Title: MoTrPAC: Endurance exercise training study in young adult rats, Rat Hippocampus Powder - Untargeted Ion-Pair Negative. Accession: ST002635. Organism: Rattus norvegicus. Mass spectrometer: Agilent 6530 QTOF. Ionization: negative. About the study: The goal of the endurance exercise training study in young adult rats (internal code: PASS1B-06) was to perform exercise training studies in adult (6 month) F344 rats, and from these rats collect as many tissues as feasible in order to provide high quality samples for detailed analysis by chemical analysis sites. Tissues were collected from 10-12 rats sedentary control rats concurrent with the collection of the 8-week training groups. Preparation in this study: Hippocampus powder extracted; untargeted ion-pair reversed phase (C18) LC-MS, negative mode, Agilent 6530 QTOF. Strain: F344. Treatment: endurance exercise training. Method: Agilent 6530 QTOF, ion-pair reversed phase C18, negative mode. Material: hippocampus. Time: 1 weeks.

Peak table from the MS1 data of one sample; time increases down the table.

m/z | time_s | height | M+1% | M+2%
614.046 | 519 | 1.4e3 | - | -
1011.311 | 520 | 2.4e3 | 44 | -
617.020 | 520 | 1.2e3 | - | -
1128.114 | 520 | 1.2e3 | - | -
600.989 | 521 | 1.4e3 | - | -
901.027 | 521 | 1.1e3 | - | -
560.080 | 522 | 1.4e3 | - | -
130.945 | 523 | 1.9e3 | - | -
537.993 | 523 | 1.3e3 | - | -
506.158 | 526 | 5.3e3 | 25 | -
463.012 | 528 | 1.2e3 | - | -
608.100 | 528 | 1.2e3 | - | -
61.989 | 529 | 4.9e3 | - | -
685.966 | 529 | 1.1e3 | - | -
161.914 | 530 | 1.1e3 | - | -
217.004 | 531 | 1.3e3 | - | -
675.109 | 538 | 2.5e3 | 40 | -
413.023 | 538 | 1.3e3 | - | -
697.091 | 538 | 1.1e3 | - | -
506.157 | 539 | 5.0e3 | 24 | -
328.045 | 539 | 3.8e3 | - | -
1002.172 | 540 | 5.2e3 | - | -
984.162 | 540 | 2.8e3 | - | -
740.086 | 540 | 2.0e3 | 47 | -
1024.153 | 540 | 1.9e3 | 45 | -
734.067 | 540 | 1.8e3 | - | -
996.172 | 540 | 1.6e3 | - | -
1018.148 | 540 | 1.4e3 | - | -
677.092 | 541 | 2.5e3 | - | -
961.204 | 541 | 2.1e3 | - | -
753.084 | 541 | 2.0e3 | - | -
1101.742 | 541 | 1.5e3 | 73 | -
950.696 | 541 | 1.3e3 | - | -
756.053 | 541 | 1.3e3 | - | -
762.067 | 541 | 1.2e3 | - | -
802.311 | 541 | 1.1e3 | - | -
844.358 | 542 | 2.6e3 | 57 | 38
306.076 | 542 | 2.3e3 | 23 | -
974.204 | 542 | 1.7e3 | 55 | -
59.015 | 542 | 1.2e3 | - | -
671.077 | 543 | 2.3e3 | - | -
961.197 | 543 | 1.8e3 | - | -
652.171 | 544 | 3.1e3 | 38 | -
731.102 | 544 | 2.0e3 | 34 | -
669.062 | 544 | 1.6e3 | - | -
1090.752 | 544 | 1.5e3 | 93 | -
950.190 | 544 | 1.5e3 | 81 | -
482.104 | 544 | 1.3e3 | - | -
261.073 | 545 | 3.7e3 | - | -
960.207 | 545 | 3.7e3 | - | -
667.065 | 545 | 2.6e3 | - | -
650.098 | 545 | 2.1e3 | - | -
895.207 | 545 | 1.8e3 | - | -
275.089 | 545 | 1.8e3 | - | -
739.025 | 545 | 1.7e3 | - | -
247.058 | 546 | 2.7e3 | - | -
917.197 | 546 | 2.0e3 | - | -
773.196 | 546 | 1.9e3 | - | -
651.097 | 546 | 1.7e3 | - | -
733.050 | 546 | 1.3e3 | - | -
931.206 | 546 | 1.1e3 | - | -
554.124 | 547 | 4.7e3 | 30 | 15
636.127 | 547 | 3.5e3 | - | -
881.191 | 547 | 1.9e3 | - | -
1007.240 | 547 | 1.8e3 | 43 | -
661.128 | 547 | 1.5e3 | - | -
395.088 | 547 | 1.5e3 | - | -
1029.220 | 547 | 1.3e3 | - | -
903.174 | 548 | 1.3e3 | - | -
1097.252 | 549 | 3.4e3 | 49 | 33
1119.236 | 549 | 2.8e3 | 48 | 33
507.084 | 549 | 1.5e3 | - | -
1033.989 | 550 | 1.9e3 | - | -
982.019 | 550 | 1.9e3 | - | -
1141.218 | 550 | 1.4e3 | - | -
1051.954 | 550 | 1.1e3 | - | -
397.037 | 551 | 2.9e3 | - | -
279.010 | 551 | 2.1e3 | - | -
1148.218 | 551 | 1.2e3 | - | -
845.163 | 552 | 1.4e3 | - | -
822.180 | 553 | 5.2e3 | 34 | -
117.019 | 553 | 3.2e3 | - | -
768.126 | 554 | 2.0e3 | - | -
304.062 | 554 | 1.7e3 | - | -
769.090 | 554 | 1.7e3 | - | -
564.064 | 554 | 1.4e3 | - | -
1033.214 | 554 | 1.2e3 | - | -
844.162 | 555 | 3.3e3 | - | -
557.092 | 555 | 1.7e3 | - | -
866.142 | 555 | 1.6e3 | 46 | -
1055.197 | 555 | 1.6e3 | - | -
1077.178 | 555 | 1.3e3 | - | -
632.099 | 555 | 1.2e3 | - | -
421.064 | 555 | 1.2e3 | - | -
236.024 | 556 | 2.8e3 | - | -
1079.173 | 556 | 2.3e3 | - | -
1035.211 | 556 | 2.2e3 | - | -
824.176 | 557 | 3.7e3 | 33 | -
868.139 | 557 | 3.5e3 | - | -
783.095 | 557 | 2.8e3 | - | -
